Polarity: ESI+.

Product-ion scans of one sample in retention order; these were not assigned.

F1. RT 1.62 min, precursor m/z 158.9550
peakList = [
    (77.0412, 194),
    (91.0576, 66),
    (102.0494, 97),
    (103.0579, 313),
    (104.0604, 65),
    (115.0569, 34),
    (128.0529, 144),
    (129.0621, 96),
    (130.0694, 999),
    (131.0720, 181)
]

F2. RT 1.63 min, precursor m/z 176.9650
peakList = [
    (77.0412, 77),
    (78.9878, 999),
    (80.9762, 162),
    (91.0583, 58),
    (98.9866, 251),
    (103.0572, 66),
    (129.0614, 61),
    (130.0693, 547),
    (131.0688, 87),
    (140.9455, 416),
    (142.9405, 73),
    (158.0664, 64),
    (158.9538, 118),
    (158.9648, 32),
    (159.0531, 43),
    (160.9494, 36)
]

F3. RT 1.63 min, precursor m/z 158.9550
peakList = [
    (77.0414, 226),
    (91.0571, 59),
    (102.0491, 85),
    (103.0568, 179),
    (128.0527, 107),
    (129.0586, 97),
    (130.0695, 999),
    (131.0699, 80)
]

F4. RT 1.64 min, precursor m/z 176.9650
peakList = [
    (75.0249, 40),
    (77.0438, 51),
    (78.9870, 999),
    (79.9849, 41),
    (80.9773, 489),
    (88.0280, 34),
    (91.0581, 116),
    (96.9370, 56),
    (98.9868, 534),
    (103.0593, 62),
    (104.0607, 52),
    (105.0713, 75),
    (124.9510, 30),
    (128.0562, 143),
    (129.0617, 68),
    (130.0695, 776),
    (130.1480, 35),
    (131.0709, 200),
    (136.0202, 115),
    (140.9457, 742),
    (150.0454, 38),
    (152.0674, 119),
    (158.0646, 54),
    (158.0747, 34),
    (158.9544, 602),
    (165.0762, 39)
]

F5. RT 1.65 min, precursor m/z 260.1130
peakList = [
    (107.0518, 161),
    (115.0580, 71),
    (118.9186, 70),
    (118.9275, 154),
    (127.0576, 52),
    (128.0614, 62),
    (130.0679, 915),
    (131.0783, 85),
    (136.0789, 50),
    (136.9334, 55),
    (142.0690, 58),
    (143.0783, 966),
    (154.0706, 585),
    (184.0797, 48),
    (190.0573, 107),
    (190.0653, 140),
    (190.0768, 257),
    (191.0738, 101),
    (200.9245, 67),
    (202.0807, 58),
    (215.0646, 99),
    (215.0870, 92),
    (216.0774, 413),
    (217.0852, 525),
    (218.0827, 73),
    (230.1019, 732),
    (230.2832, 52),
    (231.1048, 191),
    (232.1179, 252),
    (233.1201, 115),
    (241.0947, 65),
    (243.1199, 59),
    (244.0672, 94),
    (245.0777, 999),
    (246.0887, 58),
    (260.1123, 57)
]

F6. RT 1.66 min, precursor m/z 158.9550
peakList = [
    (77.0417, 192),
    (102.0491, 76),
    (103.0564, 267),
    (128.0546, 103),
    (129.0623, 109),
    (130.0700, 999),
    (131.0760, 32)
]

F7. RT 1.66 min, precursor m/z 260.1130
peakList = [
    (95.0824, 38),
    (103.0572, 86),
    (105.0409, 42),
    (107.0529, 109),
    (115.0616, 78),
    (116.0647, 62),
    (117.0593, 50),
    (118.9259, 59),
    (119.0544, 40),
    (120.0892, 45),
    (128.0529, 40),
    (130.0681, 560),
    (131.0716, 48),
    (136.0806, 48),
    (136.9311, 114),
    (142.0617, 55),
    (143.0787, 858),
    (152.0559, 50),
    (154.0733, 416),
    (155.0778, 111),
    (189.0659, 56),
    (190.0705, 957),
    (203.0887, 77),
    (215.0924, 56),
    (216.0742, 594),
    (217.0816, 723),
    (230.1038, 646),
    (231.1046, 189),
    (232.1161, 186),
    (233.1092, 38),
    (233.1272, 82),
    (241.0959, 155),
    (242.1010, 69),
    (243.1131, 37),
    (245.0775, 999),
    (260.1103, 52)
]

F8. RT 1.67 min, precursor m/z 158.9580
peakList = [
    (77.0410, 257),
    (91.0603, 31),
    (102.0503, 141),
    (103.0590, 308),
    (104.0644, 45),
    (115.0602, 33),
    (128.0586, 58),
    (129.0605, 79),
    (130.0695, 999),
    (131.0718, 75)
]

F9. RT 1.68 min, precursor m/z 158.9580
peakList = [
    (77.0427, 225),
    (91.0572, 71),
    (102.0496, 132),
    (103.0582, 264),
    (128.0548, 196),
    (129.0619, 53),
    (130.0684, 999),
    (131.0766, 39)
]

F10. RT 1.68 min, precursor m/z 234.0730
peakList = [
    (56.0502, 93),
    (65.0431, 52),
    (72.0861, 49),
    (91.0564, 95),
    (124.0822, 77),
    (128.0724, 46),
    (132.9050, 323),
    (133.9131, 64),
    (134.8968, 330),
    (139.9556, 87),
    (151.9169, 49),
    (152.0561, 52),
    (152.0686, 144),
    (153.0630, 43),
    (156.9671, 80),
    (160.0869, 49),
    (165.0756, 56),
    (166.0654, 49),
    (167.0577, 43),
    (170.9187, 116),
    (176.0738, 144),
    (177.0766, 197),
    (178.0818, 318),
    (179.0903, 200),
    (200.9173, 456),
    (205.0726, 999),
    (206.0757, 417),
    (206.1006, 95),
    (208.0780, 49),
    (209.0876, 80),
    (214.8657, 51),
    (216.0643, 93),
    (216.0750, 52),
    (218.9207, 200),
    (219.9224, 126),
    (234.0756, 787)
]

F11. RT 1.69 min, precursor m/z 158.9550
peakList = [
    (77.0412, 273),
    (102.0491, 67),
    (103.0593, 221),
    (104.0629, 76),
    (105.0718, 37),
    (128.0535, 88),
    (129.0607, 102),
    (130.0687, 999),
    (131.0727, 132)
]

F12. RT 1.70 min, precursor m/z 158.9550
peakList = [
    (77.0436, 181),
    (78.0414, 36),
    (91.0581, 74),
    (101.0422, 53),
    (102.0499, 63),
    (103.0566, 292),
    (128.0442, 46),
    (128.0548, 128),
    (130.0693, 999),
    (131.0718, 133)
]
